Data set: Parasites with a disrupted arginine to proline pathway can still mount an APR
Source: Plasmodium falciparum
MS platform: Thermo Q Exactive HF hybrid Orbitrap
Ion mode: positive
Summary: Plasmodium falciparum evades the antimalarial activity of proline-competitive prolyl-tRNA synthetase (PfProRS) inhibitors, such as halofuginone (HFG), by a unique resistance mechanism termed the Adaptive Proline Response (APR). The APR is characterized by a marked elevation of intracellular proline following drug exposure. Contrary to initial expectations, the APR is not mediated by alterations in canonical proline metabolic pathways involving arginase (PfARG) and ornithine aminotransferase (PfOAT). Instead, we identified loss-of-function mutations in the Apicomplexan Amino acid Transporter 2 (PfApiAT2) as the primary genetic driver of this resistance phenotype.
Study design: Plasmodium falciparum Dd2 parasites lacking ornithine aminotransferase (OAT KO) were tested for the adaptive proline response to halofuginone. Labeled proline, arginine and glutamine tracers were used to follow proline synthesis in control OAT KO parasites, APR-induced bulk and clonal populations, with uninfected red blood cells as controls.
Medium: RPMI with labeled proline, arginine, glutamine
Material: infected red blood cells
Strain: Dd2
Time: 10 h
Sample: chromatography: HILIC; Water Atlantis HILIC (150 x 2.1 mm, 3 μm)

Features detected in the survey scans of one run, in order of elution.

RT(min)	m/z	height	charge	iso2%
6.89	173.130	4.9e5	-	-
6.89	196.169	2.7e6	-	-
6.89	692.520	8.0e5	1	8
6.89	175.139	4.9e5	-	-
6.90	158.027	1.5e6	-	-
6.90	166.086	8.4e5	-	-
6.90	102.128	3.7e5	-	-
6.90	778.594	4.5e5	1	12
6.91	118.065	6.2e5	-	-
6.91	100.075	2.6e6	-	-
6.91	127.125	1.4e6	-	-
6.91	144.982	3.5e5	-	-
6.92	678.505	1.1e6	1	11
6.92	776.578	7.2e5	1	-
6.92	130.159	4.6e5	1	-
6.93	166.086	1.3e6	1	-
6.93	120.081	3.4e5	1	12
6.93	127.125	2.0e6	1	2
6.93	157.110	4.1e5	-	-
6.93	676.489	3.3e5	-	-
6.94	158.027	1.9e6	-	-
6.94	216.085	1.1e6	-	-
6.94	141.000	6.4e5	-	-
6.94	196.169	2.8e6	-	-
6.94	218.100	7.2e5	-	-
6.94	138.128	5.2e5	1	-
6.94	84.508	4.8e5	-	-
6.95	101.071	9.6e5	-	-
6.96	74.096	8.0e5	-	-
6.96	163.133	6.1e5	-	-
6.97	138.127	5.2e5	-	-
6.97	146.165	3.8e5	-	-
6.97	172.133	3.6e5	-	-
6.98	163.133	5.9e5	-	-
6.98	102.128	3.9e5	-	-
6.98	196.169	2.8e6	-	-
6.98	101.071	9.8e5	-	-
6.98	130.159	5.8e5	-	-
6.99	231.170	5.0e5	-	-
7.00	158.027	1.6e6	-	-
7.00	144.982	3.8e5	-	-
7.01	124.087	1.9e6	-	-
7.01	102.128	3.3e5	-	-
7.02	101.071	8.6e5	-	-
7.02	182.081	8.1e5	1	-
7.02	163.133	6.9e5	-	-
7.02	144.982	3.8e5	-	-
7.02	100.075	2.5e6	-	-
7.02	365.276	7.8e5	1	-
7.02	343.294	7.3e5	1	-
7.02	130.159	5.2e5	-	-
7.02	704.484	4.2e5	1	-
7.03	124.087	2.4e6	-	-
7.04	102.127	3.8e5	-	-
7.06	174.136	2.0e6	-	-
7.06	187.225	8.5e5	-	-
7.06	644.424	7.4e5	1	6
7.06	199.188	5.2e5	-	-
7.06	102.128	4.3e5	-	-
7.06	196.169	2.8e6	-	-
7.06	100.075	2.3e6	-	-
7.06	163.133	6.0e5	-	-
7.07	74.096	1.3e6	-	-
7.08	141.000	5.6e5	-	-
7.08	158.027	1.5e6	-	-
7.08	74.096	1.2e6	-	-
7.08	216.085	8.8e5	-	-
7.09	144.982	3.3e5	-	-
7.10	196.169	2.7e6	-	-
7.10	100.075	2.2e6	-	-
7.10	184.073	1.0e6	-	-
7.10	102.128	4.0e5	-	-
7.12	187.225	7.1e5	-	-
7.12	158.027	1.4e6	-	-
7.13	100.075	2.5e6	-	-
7.13	678.468	2.1e6	1	9
7.13	184.073	1.2e6	1	-
7.13	700.450	5.1e5	1	7
7.13	132.102	4.2e5	-	-
7.13	172.133	3.5e5	-	-
7.14	163.133	6.2e5	-	-
7.15	100.075	2.4e6	-	-
7.15	74.096	1.5e6	-	-
7.15	132.102	1.0e6	-	-
7.16	787.666	2.2e6	1	11
7.16	785.650	1.3e6	1	-
7.16	86.096	5.2e5	-	-
7.16	130.159	4.5e5	-	-
7.16	102.128	4.4e5	-	-
7.17	132.102	1.5e6	1	-
7.17	676.452	1.3e6	1	-
7.17	216.085	8.0e5	-	-
7.17	118.065	5.7e5	-	-
7.17	196.169	2.7e6	-	-
7.18	74.096	2.4e6	-	-
7.18	187.225	8.4e5	-	-
7.19	74.096	2.5e6	-	-
7.19	158.027	1.6e6	-	-
7.19	216.085	8.8e5	-	-
7.19	141.000	5.3e5	-	-
7.20	74.096	3.0e6	-	-
7.20	759.635	3.9e5	1	-
7.21	144.982	3.7e5	1	-
7.22	664.453	5.0e5	1	8
7.22	733.620	4.4e5	1	13
7.23	100.075	2.4e6	-	-
7.23	124.087	9.7e5	-	-
7.23	187.225	8.9e5	-	-
7.23	163.133	6.4e5	-	-
7.23	130.159	5.2e5	-	-
7.23	144.982	3.6e5	-	-
7.24	146.165	8.7e5	-	-
7.24	102.128	4.7e5	-	-
7.24	199.189	4.7e5	1	-
7.25	196.169	2.9e6	-	-
7.25	100.075	2.4e6	-	-
7.25	666.433	7.6e5	1	10
7.25	163.133	6.3e5	-	-
7.26	672.420	5.6e5	1	-
7.26	158.027	1.7e6	1	-
7.26	141.000	5.8e5	-	-
7.26	118.065	5.7e5	-	-
7.26	231.116	5.1e5	-	-
7.26	102.128	4.6e5	-	-
7.27	216.085	9.3e5	1	-
7.27	74.096	3.0e6	-	-
7.27	318.166	5.2e5	-	-
7.29	731.604	2.5e6	1	-
7.29	705.589	1.4e6	1	9
7.29	729.589	1.1e6	1	-
7.29	124.087	8.7e5	-	-
7.29	194.115	4.4e5	-	-
7.29	302.195	3.3e5	1	-
7.30	132.102	1.7e6	1	-
7.30	86.096	7.2e5	-	-
7.30	163.133	6.3e5	-	-
7.30	196.169	2.9e6	-	-
7.30	100.075	2.4e6	-	-
7.30	146.165	9.0e5	-	-
7.30	279.092	7.8e5	-	-
7.30	130.159	5.0e5	-	-
7.30	102.128	4.7e5	-	-
7.30	717.588	4.7e5	-	-
7.30	172.133	3.7e5	-	-
7.30	144.982	3.7e5	-	-
7.33	158.027	1.5e6	-	-
7.33	184.073	1.4e6	-	-
7.33	216.085	9.1e5	-	-
7.33	260.123	6.6e5	1	-
7.33	78.173	6.0e5	-	-
7.34	187.225	8.1e5	-	-
7.34	158.027	1.4e6	-	-
7.34	199.188	5.0e5	-	-
7.35	184.073	1.6e6	1	-
7.35	636.422	1.2e6	1	7
7.35	78.173	8.0e5	-	-
7.35	78.285	3.3e5	-	-
7.35	78.174	5.0e5	-	-
7.36	163.133	6.2e5	-	-
7.36	74.096	2.2e6	-	-
7.36	701.557	1.8e6	1	-
7.36	226.951	5.9e5	-	-
7.36	102.128	4.4e5	1	-
7.36	726.056	3.9e5	-	-
7.37	100.075	2.2e6	-	-
7.37	86.096	7.3e5	-	-
7.37	104.107	4.5e5	-	-
7.37	216.085	7.7e5	-	-
7.37	118.065	4.7e5	-	-
7.37	78.173	7.8e5	-	-
7.37	146.165	7.5e5	-	-
7.38	90.976	2.8e6	-	-
7.38	187.225	8.3e5	-	-
7.38	689.557	8.3e5	1	8
7.38	100.075	2.1e6	-	-
7.38	216.085	7.2e5	-	-
7.39	124.087	6.2e5	-	-
7.39	86.096	3.9e5	-	-
7.39	104.107	6.1e5	-	-
7.40	247.143	3.3e5	1	-
7.40	236.071	1.4e6	-	-
7.41	793.542	9.2e5	1	9
7.41	711.539	6.9e5	1	9
7.41	723.539	6.3e5	1	-
7.41	675.541	3.4e5	1	-
7.42	159.967	1.3e6	-	-
7.42	269.125	6.3e5	1	-
7.43	697.523	9.9e5	1	10
7.43	158.967	6.5e5	-	-
7.43	430.926	3.4e5	-	-
7.44	430.895	5.3e5	-	-
7.44	218.151	4.3e5	-	-
7.45	362.914	6.2e5	-	-
7.45	430.928	5.6e5	-	-
7.45	185.115	1.1e6	-	-
7.46	132.003	7.7e5	-	-
7.46	668.868	2.6e6	-	-
7.46	737.357	1.3e6	2	-
7.46	703.363	9.5e5	-	-
7.46	669.370	8.4e5	-	-
7.46	704.866	7.6e5	-	-
7.46	600.881	3.8e5	-	-
7.46	220.167	3.3e5	-	-
7.47	771.350	1.3e6	1	-
7.47	70.540	6.9e5	-	-
7.47	107.727	6.8e5	-	-
7.47	90.730	6.2e5	-	-
7.47	78.094	5.9e5	-	-
7.47	107.728	4.9e5	-	-
7.47	85.648	4.9e5	-	-
7.47	70.541	4.4e5	-	-
7.47	90.731	4.2e5	-	-
7.47	124.723	3.8e5	-	-
7.51	226.956	2.6e6	-	-
7.51	226.942	1.5e6	-	-
7.51	92.981	5.8e5	-	-
7.51	362.936	3.8e5	-	-
7.54	100.075	1.3e6	-	-
7.54	74.096	1.2e6	-	-
7.56	100.075	1.7e6	-	-
7.56	102.128	6.0e5	1	-
7.56	158.027	1.3e6	-	-
7.59	74.096	1.7e6	-	-
7.59	80.131	6.7e5	-	-
7.59	164.930	6.4e5	-	-
7.59	126.136	3.3e6	-	-
7.60	99.091	4.9e5	-	-
7.61	74.096	2.3e6	-	-
7.61	158.027	1.8e6	-	-
7.61	118.123	7.2e5	1	-
7.62	216.922	8.2e5	-	-
7.62	442.049	3.7e5	-	-
7.62	510.037	3.4e5	1	-
7.62	198.185	3.2e6	-	-
7.62	124.087	6.3e5	-	-
7.62	226.945	5.4e5	-	-
7.62	662.822	7.2e5	-	-
7.62	124.937	6.9e5	-	-
7.62	730.809	6.1e5	1	-
7.63	158.027	1.6e6	-	-
7.63	594.835	1.3e6	-	-
7.64	306.074	3.0e6	-	-
7.64	436.879	2.8e6	1	-
7.64	186.912	2.2e6	-	-
7.64	390.873	2.2e6	1	3
7.64	504.866	1.6e6	1	4
7.64	458.861	1.6e6	1	-
7.64	526.848	1.5e6	1	-
7.64	572.853	4.9e5	-	-
7.64	728.407	3.5e5	-	-
7.64	74.096	2.5e6	-	-
7.65	166.934	3.4e5	-	-
7.65	578.819	9.2e5	1	-
7.66	368.891	2.3e6	-	-
7.66	516.798	1.1e6	-	-
7.66	278.922	1.0e6	-	-
7.66	238.087	5.2e5	-	-
7.66	652.772	4.3e5	-	-
7.66	222.149	3.7e5	1	-
7.66	442.259	3.3e5	2	-
7.66	141.000	6.8e5	-	-
7.67	448.810	6.6e5	-	-
7.67	793.542	4.0e5	-	-
7.67	288.859	3.4e5	-	-
7.67	442.845	3.0e6	1	-
7.67	404.847	2.5e6	-	-
7.67	124.937	2.0e6	-	-
7.67	510.832	1.6e6	-	-
7.67	502.824	9.0e5	-	-
7.67	494.816	8.6e5	-	-
7.67	584.785	7.0e5	-	-
7.67	524.806	6.9e5	-	-
7.67	646.806	5.8e5	-	-
7.67	330.893	5.5e5	-	-
7.67	546.788	5.4e5	-	-
7.67	420.863	4.9e5	-	-
7.67	328.852	4.0e5	-	-
7.67	144.952	3.8e5	-	-
7.68	74.096	2.8e6	-	-
7.68	244.896	8.1e5	-	-
7.68	240.924	5.7e5	-	-
7.68	158.027	1.6e6	-	-
7.69	426.828	1.8e6	-	-
7.69	568.769	4.5e5	-	-
7.69	684.344	4.4e5	1	-
7.69	616.357	4.1e5	1	-
7.70	194.115	1.3e6	1	-
7.70	183.974	3.7e5	-	-
7.70	301.074	5.4e5	1	-
7.70	124.938	1.7e6	-	-
7.70	124.087	7.2e5	-	-
7.70	140.068	4.3e5	-	-
7.71	74.096	3.0e6	-	-
7.71	100.075	2.4e6	-	-
7.71	144.982	5.7e5	-	-
7.71	118.065	5.6e5	-	-
7.71	108.084	6.0e5	-	-
7.72	194.115	1.0e6	-	-
7.73	163.133	5.9e5	-	-
7.73	186.912	1.5e6	-	-
7.73	104.070	9.4e5	1	-
7.73	144.982	6.1e5	-	-
7.73	106.086	5.5e5	-	-
7.74	152.048	8.3e5	-	-
7.74	544.337	7.7e5	1	-
7.74	288.022	7.0e5	-	-
7.74	612.323	6.5e5	1	-
7.74	284.009	4.6e5	-	-
7.74	158.027	2.0e6	-	-
7.74	100.075	2.6e6	-	-
7.74	216.085	1.1e6	-	-
7.74	148.034	5.1e5	-	-
7.75	152.048	8.1e5	-	-
7.75	86.060	4.0e5	1	-
7.75	108.084	2.4e6	-	-
7.75	90.073	7.6e5	-	-
7.75	104.107	5.2e5	-	-
7.75	87.044	4.6e5	1	-
7.76	104.070	1.5e6	-	-
7.76	180.904	7.6e5	-	-
7.76	174.938	5.0e5	-	-
7.77	187.225	8.7e5	-	-
7.77	248.891	1.6e6	-	-
7.77	560.310	4.0e5	-	-
7.78	130.159	5.5e5	-	-
7.78	153.077	2.2e6	-	-
7.78	258.899	1.8e6	-	-
7.79	122.925	3.3e6	-	-
7.79	196.878	1.0e6	-	-
7.79	390.831	5.8e5	-	-
7.79	458.819	3.4e5	-	-
7.79	406.847	3.3e5	-	-
7.79	187.225	1.1e6	-	-
7.79	338.860	1.0e6	-	-
7.79	190.912	9.2e5	-	-
7.79	124.087	6.5e5	-	-
7.79	322.844	4.5e5	-	-
7.79	452.853	4.5e5	-	-
7.79	514.874	4.2e5	-	-
7.79	368.849	3.6e5	-	-
7.79	316.878	1.5e6	-	-
7.79	446.887	9.8e5	1	8
7.79	300.862	9.4e5	-	-
7.79	278.880	8.7e5	-	-
7.79	202.886	3.5e5	-	-
7.80	248.891	2.6e6	-	-
7.80	197.041	1.4e6	-	-
7.80	378.899	1.4e6	-	-
7.80	270.873	1.0e6	-	-
7.80	219.023	8.3e5	-	-
7.80	212.852	5.8e5	-	-
7.80	182.902	5.8e5	-	-
7.80	384.865	5.1e5	-	-
7.80	287.010	4.8e5	-	-
7.80	243.928	3.5e5	-	-
7.80	310.912	9.6e5	1	8
7.81	190.912	2.3e6	-	-
7.81	135.067	8.7e5	-	-
7.81	206.886	7.5e5	-	-
7.81	192.024	3.7e5	-	-
7.81	124.923	1.9e6	-	-
7.81	174.896	1.8e6	-	-
7.81	264.865	1.6e6	-	-
7.81	148.060	1.3e6	-	-
7.81	234.997	8.2e5	-	-
7.81	244.923	7.1e5	-	-
7.81	354.834	7.0e5	-	-
7.81	302.984	5.5e5	-	-
7.81	400.839	4.8e5	-	-
7.81	468.827	4.2e5	-	-
7.81	88.058	3.8e5	-	-
7.82	106.950	2.3e6	-	-
7.82	174.938	1.8e6	-	-
7.82	332.852	1.5e6	-	-
7.82	394.873	1.4e6	1	13
7.82	213.015	1.1e6	-	-
7.82	462.861	1.0e6	1	15
7.82	182.902	5.8e5	-	-
7.82	250.970	4.8e5	-	-
7.82	294.854	3.9e5	-	-
7.82	530.848	3.9e5	1	-
7.82	318.957	3.4e5	-	-
7.82	326.886	1.3e6	1	17
7.82	260.897	1.1e6	-	-
7.82	135.067	8.3e5	-	-
7.82	316.836	5.4e5	-	-
7.82	190.912	2.7e6	-	-
7.82	100.075	2.0e6	-	-
7.82	174.896	2.0e6	-	-
7.82	264.865	1.7e6	-	-
7.82	198.876	8.4e5	-	-
7.82	342.860	7.6e5	-	-
7.82	280.839	5.9e5	-	-
7.82	286.846	5.2e5	-	-
7.82	416.813	5.0e5	-	-
7.82	192.910	4.4e5	-	-
7.82	546.823	3.8e5	-	-
7.83	370.808	4.0e5	-	-
7.83	158.027	2.1e6	-	-
7.83	216.085	1.2e6	-	-
